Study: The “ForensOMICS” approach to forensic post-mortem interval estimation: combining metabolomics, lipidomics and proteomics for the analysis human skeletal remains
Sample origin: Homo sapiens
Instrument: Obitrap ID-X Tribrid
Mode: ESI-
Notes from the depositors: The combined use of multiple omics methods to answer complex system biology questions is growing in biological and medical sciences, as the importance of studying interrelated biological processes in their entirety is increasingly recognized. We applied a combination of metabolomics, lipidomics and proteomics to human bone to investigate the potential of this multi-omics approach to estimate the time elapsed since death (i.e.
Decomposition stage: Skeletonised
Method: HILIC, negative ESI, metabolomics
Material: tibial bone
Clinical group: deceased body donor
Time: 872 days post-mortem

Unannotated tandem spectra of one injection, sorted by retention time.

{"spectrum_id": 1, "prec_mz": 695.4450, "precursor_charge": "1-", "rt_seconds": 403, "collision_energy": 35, "mzs": [88.9406, 112.9848, 189.9621, 241.0625, 277.2155, 281.2469, 336.3556, 559.4691, 567.8808, 627.4580], "intensities": [768, 5410, 804, 845, 3516, 7842, 1060, 986, 835, 10000]}

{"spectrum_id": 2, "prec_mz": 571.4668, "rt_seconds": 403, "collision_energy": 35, "mzs": [128.8575, 208.1973, 309.6760, 393.2343, 421.3279, 436.0133, 466.3228, 474.0290, 538.0439], "intensities": [5049, 5176, 6128, 10000, 5703, 5986, 5474, 5645, 5664]}

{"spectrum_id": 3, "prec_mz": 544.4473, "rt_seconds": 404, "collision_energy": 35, "mzs": [75.0013, 97.1076, 117.8955, 121.0052, 169.2074, 215.1870, 219.0644, 266.8931, 381.1993, 391.2314, 458.6603, 480.2954, 498.3061], "intensities": [978, 799, 966, 785, 915, 955, 1115, 889, 887, 878, 848, 9507, 10000]}

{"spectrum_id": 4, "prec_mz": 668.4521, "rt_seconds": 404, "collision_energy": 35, "mzs": [100.9329, 115.9201, 156.8272, 158.9746, 169.0398], "intensities": [10000, 2159, 1447, 7397, 1300]}

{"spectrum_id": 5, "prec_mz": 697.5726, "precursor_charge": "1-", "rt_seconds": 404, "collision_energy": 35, "mzs": [127.9645, 190.9586, 249.9633, 260.1332, 281.2489, 286.1076, 340.1863, 448.7192, 478.8924], "intensities": [5977, 6821, 7100, 6743, 10000, 6553, 7539, 6494, 7666]}

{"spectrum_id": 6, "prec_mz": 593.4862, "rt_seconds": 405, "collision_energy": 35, "mzs": [84.0085, 177.1318, 199.0530, 213.9894, 234.1475, 267.2317, 268.9271, 272.0573, 295.0508, 358.8011, 435.9409, 500.0886, 503.4338, 523.6647, 547.4724], "intensities": [5684, 3416, 4072, 3010, 3169, 10000, 3081, 3271, 3201, 3127, 3870, 3530, 3628, 3884, 7280]}

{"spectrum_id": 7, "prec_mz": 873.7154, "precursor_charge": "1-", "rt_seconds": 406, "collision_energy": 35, "mzs": [94.9839, 98.8675, 113.8422, 120.1500, 134.8877, 184.9630, 279.2315, 281.2473, 293.2111, 297.2416, 311.2210, 349.9482, 370.6852, 551.9896, 591.4624, 593.4763, 764.4640, 798.0555, 813.6487, 842.9660, 873.7140], "intensities": [470, 421, 460, 508, 542, 667, 2073, 2500, 1589, 1764, 2786, 777, 738, 865, 2460, 2942, 891, 854, 1450, 970, 10000]}

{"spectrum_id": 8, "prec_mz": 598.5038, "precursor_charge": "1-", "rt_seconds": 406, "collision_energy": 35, "mzs": [76.0863, 89.0238, 94.8572, 270.0391, 354.8786, 552.4982], "intensities": [2903, 10000, 3018, 3252, 4045, 8965]}

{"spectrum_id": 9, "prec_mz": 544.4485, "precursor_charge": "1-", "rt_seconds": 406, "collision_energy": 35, "mzs": [87.0504, 138.1809, 172.0267, 211.1691, 301.3262, 353.3297, 391.2084, 440.5098, 482.2962], "intensities": [8062, 7632, 8521, 7310, 8623, 8101, 8384, 8896, 10000]}

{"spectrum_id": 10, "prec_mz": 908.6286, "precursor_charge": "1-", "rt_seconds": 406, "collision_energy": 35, "mzs": [105.9818, 176.0286, 221.9439, 385.9511, 395.8679, 538.5186, 682.5602, 862.6219], "intensities": [206, 434, 360, 407, 392, 839, 505, 10000]}

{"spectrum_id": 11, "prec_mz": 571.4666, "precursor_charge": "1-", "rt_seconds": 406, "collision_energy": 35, "mzs": [92.1194, 97.0163, 114.9920, 117.9211, 185.1712, 193.2475, 329.3290, 393.2328, 461.0529, 525.3318], "intensities": [5439, 5596, 5586, 5273, 5547, 6909, 5376, 10000, 6904, 8438]}

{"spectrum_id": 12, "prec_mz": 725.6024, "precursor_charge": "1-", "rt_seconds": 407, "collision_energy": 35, "mzs": [86.0206, 174.0391, 246.9415, 247.8675, 302.0155, 382.2635, 592.9374], "intensities": [8281, 8989, 8120, 9072, 10000, 9585, 9287]}

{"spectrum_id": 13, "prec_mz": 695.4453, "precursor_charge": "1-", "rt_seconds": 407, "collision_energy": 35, "mzs": [104.8672, 112.9849, 118.0325, 202.1501, 240.3014, 248.8074, 250.8242, 269.2467, 277.2161, 281.2468, 291.9731, 295.2256, 406.4349, 443.4451, 549.0850, 627.4586], "intensities": [1019, 7124, 1074, 1183, 1016, 1143, 1044, 1038, 3494, 10000, 1064, 1957, 1225, 1327, 1016, 9238]}

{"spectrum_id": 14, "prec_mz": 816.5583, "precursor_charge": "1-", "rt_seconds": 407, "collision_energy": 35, "mzs": [96.8915, 104.0862, 112.9850, 115.8757, 177.1218, 212.0216, 609.3195, 740.7668], "intensities": [3489, 3779, 5757, 4146, 6553, 6616, 6978, 10000]}

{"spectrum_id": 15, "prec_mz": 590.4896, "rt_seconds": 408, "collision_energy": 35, "mzs": [80.9162, 89.8896, 112.1125, 297.1130, 590.4916], "intensities": [10000, 2629, 2839, 2908, 5063]}

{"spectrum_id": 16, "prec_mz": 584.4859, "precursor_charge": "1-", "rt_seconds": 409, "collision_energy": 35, "mzs": [74.9238, 112.1276, 145.8591, 150.9284, 237.2781, 253.1096, 444.0551, 487.3239, 508.1856, 538.4818, 563.6249, 569.6606], "intensities": [1447, 1241, 1484, 1504, 1414, 1475, 1526, 1343, 1483, 10000, 1384, 1483]}

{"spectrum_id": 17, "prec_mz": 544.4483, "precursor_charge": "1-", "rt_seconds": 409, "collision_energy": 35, "mzs": [117.1487, 129.9363, 184.0423, 357.1581, 375.2363, 480.2953, 498.3063, 544.4473], "intensities": [597, 619, 812, 629, 951, 7480, 10000, 4199]}

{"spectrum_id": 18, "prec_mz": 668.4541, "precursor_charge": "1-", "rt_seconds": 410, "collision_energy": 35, "mzs": [87.0691, 100.9331, 112.9851, 115.9201, 158.9748, 159.8031, 188.8280, 263.0465, 367.6978, 519.3908], "intensities": [330, 6714, 646, 5269, 10000, 272, 312, 297, 328, 305]}

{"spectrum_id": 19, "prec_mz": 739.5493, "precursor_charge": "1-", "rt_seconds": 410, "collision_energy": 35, "mzs": [84.0562, 117.0592, 168.0421, 293.1747, 356.7811, 389.3059, 447.2351, 603.4625, 623.0626, 689.5576], "intensities": [208, 305, 2421, 697, 428, 482, 526, 643, 535, 10000]}

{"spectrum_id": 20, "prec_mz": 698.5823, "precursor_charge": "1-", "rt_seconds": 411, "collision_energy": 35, "mzs": [93.9280, 104.8864, 278.2502, 326.9472, 481.3009, 574.9326, 630.3883, 655.3302, 698.5846], "intensities": [1176, 1776, 1489, 1390, 1660, 1683, 1818, 1473, 10000]}

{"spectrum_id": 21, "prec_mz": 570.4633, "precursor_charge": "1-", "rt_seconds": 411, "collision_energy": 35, "mzs": [220.2041, 291.9057, 375.2370, 391.2323, 392.2344, 480.2941, 524.3313, 570.4661], "intensities": [1829, 1700, 2050, 5410, 10000, 4348, 6045, 4348]}

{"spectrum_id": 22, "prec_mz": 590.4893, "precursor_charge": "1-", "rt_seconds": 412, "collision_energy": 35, "mzs": [76.6974, 103.9010, 147.2891, 147.2978, 147.3069, 147.3171, 147.3260, 147.3352, 173.4013, 173.4110, 199.6277, 240.6149, 303.5484, 501.9384, 590.4955], "intensities": [2546, 2996, 3577, 4719, 9551, 8711, 5308, 3533, 10000, 9731, 2664, 2529, 2544, 3276, 4421]}

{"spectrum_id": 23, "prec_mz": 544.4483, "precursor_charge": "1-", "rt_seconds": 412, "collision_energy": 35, "mzs": [150.9820, 182.7884, 184.0425, 190.9478, 240.9302, 256.9370, 425.1200, 480.2956, 498.3057], "intensities": [792, 972, 952, 858, 773, 930, 770, 7021, 10000]}

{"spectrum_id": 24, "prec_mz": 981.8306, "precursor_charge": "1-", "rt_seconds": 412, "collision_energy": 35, "mzs": [99.0150, 99.8717, 114.9345, 115.0131, 124.0961, 124.1295, 182.1143, 190.7842, 198.8857, 253.2158, 255.0339, 256.2731, 281.2469, 299.2573, 304.8500, 533.8434, 535.4709, 535.5169, 633.3284, 682.6179, 793.8939], "intensities": [182, 186, 229, 211, 259, 270, 366, 312, 325, 10000, 339, 363, 4290, 2329, 374, 387, 8633, 547, 372, 397, 363]}

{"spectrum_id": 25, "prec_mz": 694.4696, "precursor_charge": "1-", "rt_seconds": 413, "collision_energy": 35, "mzs": [99.9253, 100.9329, 102.1029, 110.0796, 115.9199, 144.0445, 158.9744, 203.8593, 227.2004, 437.9065], "intensities": [360, 9468, 315, 352, 5117, 406, 10000, 337, 413, 378]}

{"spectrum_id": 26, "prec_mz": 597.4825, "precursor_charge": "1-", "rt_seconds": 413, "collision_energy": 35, "mzs": [127.1160, 145.1608, 235.7681, 235.8114, 511.8029, 552.4994], "intensities": [5249, 4280, 5220, 4292, 5010, 10000]}

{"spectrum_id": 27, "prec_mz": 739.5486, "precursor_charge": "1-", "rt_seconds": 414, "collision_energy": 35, "mzs": [112.9726, 112.9850, 119.1004, 122.9880, 159.9230, 168.0423, 214.9179, 216.8640, 221.1541, 236.1041, 253.2159, 293.1752, 443.9358, 603.4582, 650.8713, 689.5575], "intensities": [320, 1233, 424, 364, 465, 1335, 535, 541, 580, 631, 1874, 707, 601, 1614, 633, 10000]}

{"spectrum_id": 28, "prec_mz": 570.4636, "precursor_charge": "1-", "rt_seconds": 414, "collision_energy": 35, "mzs": [100.8734, 145.9072, 248.2534, 391.2332, 392.2352, 480.2943, 524.3329, 570.4639], "intensities": [1198, 1528, 1215, 4751, 7900, 3167, 5400, 10000]}

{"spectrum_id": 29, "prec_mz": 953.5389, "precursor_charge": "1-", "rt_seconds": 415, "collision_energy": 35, "mzs": [112.9850, 114.0511, 120.9635, 141.1090, 153.8743, 172.1964, 187.8665, 194.9853, 198.0257, 207.9517, 310.2473, 345.1744, 353.6526, 404.7404, 504.3954, 508.4062, 553.0562, 570.8430, 594.1785, 892.7563], "intensities": [10000, 3247, 3643, 3862, 4558, 4021, 4910, 4275, 3958, 4377, 4785, 4968, 4839, 5840, 4980, 5239, 5396, 6064, 5742, 5747]}

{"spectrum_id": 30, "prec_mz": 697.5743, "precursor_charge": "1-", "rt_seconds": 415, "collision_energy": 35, "mzs": [171.1031, 280.8904, 340.9715, 343.9851, 483.2322], "intensities": [10000, 5024, 5732, 6353, 5591]}

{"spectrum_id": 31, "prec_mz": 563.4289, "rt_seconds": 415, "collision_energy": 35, "mzs": [83.1018, 84.0245, 96.8913, 109.1390, 127.0346, 139.0756, 145.1837, 149.0599, 158.9744, 163.2012, 167.0707, 191.0705, 234.9906, 258.2901, 281.2474, 283.2550, 387.0104, 505.8353, 535.5753, 563.4296], "intensities": [1196, 1385, 1387, 1254, 1385, 4221, 1361, 1300, 1154, 1337, 2260, 1965, 1270, 1301, 1456, 1934, 1370, 1412, 1570, 10000]}

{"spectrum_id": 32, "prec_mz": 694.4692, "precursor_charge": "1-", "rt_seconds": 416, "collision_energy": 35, "mzs": [99.9248, 100.9329, 104.8593, 115.9199, 120.9900, 136.9087, 142.9283, 146.8272, 158.9745, 209.0258, 292.1552, 356.8238, 485.0940, 508.5057, 666.8178], "intensities": [378, 9668, 316, 5542, 233, 202, 218, 208, 10000, 238, 244, 223, 262, 222, 305]}

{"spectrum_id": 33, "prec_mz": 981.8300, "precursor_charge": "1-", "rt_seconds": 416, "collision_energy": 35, "mzs": [103.8585, 104.9634, 114.9723, 128.9873, 235.7893, 250.0097, 253.2159, 271.2250, 281.2471, 299.2578, 328.7743, 336.9539, 341.9186, 375.3482, 426.2798, 535.4707, 547.7934, 690.9888, 771.1584, 943.6828], "intensities": [421, 349, 456, 570, 599, 592, 7808, 939, 3943, 1798, 546, 665, 716, 654, 638, 10000, 705, 812, 712, 772]}

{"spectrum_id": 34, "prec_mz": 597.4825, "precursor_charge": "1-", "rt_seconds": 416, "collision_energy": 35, "mzs": [86.7610, 87.4578, 88.8311, 107.6121, 113.1698, 121.6720, 125.0838, 139.2513, 173.4021, 173.4116, 189.4794, 247.4489, 305.1165], "intensities": [1265, 1217, 1241, 1450, 1469, 1332, 1361, 1207, 10000, 6084, 1351, 1232, 1377]}

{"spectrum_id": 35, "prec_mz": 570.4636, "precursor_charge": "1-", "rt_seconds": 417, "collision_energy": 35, "mzs": [120.0604, 145.9318, 391.2317, 392.2354, 468.0320, 473.0722, 487.4253, 518.4559, 524.3309, 570.4640], "intensities": [2013, 1758, 3479, 9331, 1998, 1809, 2368, 2054, 10000, 8901]}

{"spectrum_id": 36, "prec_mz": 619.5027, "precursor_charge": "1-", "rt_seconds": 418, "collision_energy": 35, "mzs": [84.0085, 87.8988, 116.0062, 146.0179, 278.9149, 299.2584, 320.2417, 399.9209, 404.4151, 534.4870, 573.3439], "intensities": [10000, 4089, 3848, 3303, 3931, 4387, 3752, 4294, 3643, 5439, 6621]}

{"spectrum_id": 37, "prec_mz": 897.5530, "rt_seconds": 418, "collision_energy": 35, "mzs": [94.0345, 106.1447, 112.9849, 118.9604, 158.1808, 180.9716, 701.5596], "intensities": [2413, 3240, 10000, 3140, 4080, 5347, 7861]}

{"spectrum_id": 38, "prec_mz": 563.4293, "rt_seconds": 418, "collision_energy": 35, "mzs": [96.9569, 99.0529, 100.9330, 126.9731, 139.0754, 142.8336, 158.9745, 160.8385, 280.2365, 282.2512, 309.0309, 427.4065, 563.4299], "intensities": [1667, 1543, 2168, 1523, 2433, 1598, 2061, 1545, 2744, 2808, 1562, 1747, 10000]}

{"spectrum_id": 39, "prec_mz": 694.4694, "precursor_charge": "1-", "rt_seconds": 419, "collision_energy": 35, "mzs": [100.9329, 115.9199, 158.9744, 184.9265, 238.2913, 300.1887, 422.3940, 442.1063], "intensities": [10000, 4780, 10000, 751, 663, 678, 674, 731]}

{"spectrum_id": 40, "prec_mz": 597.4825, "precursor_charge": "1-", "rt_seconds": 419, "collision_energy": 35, "mzs": [114.1485, 125.8648, 126.0094, 465.6917, 467.4478, 519.1812, 552.4974, 573.4274, 578.3782], "intensities": [3340, 4006, 3223, 4177, 4126, 4150, 10000, 4053, 4155]}
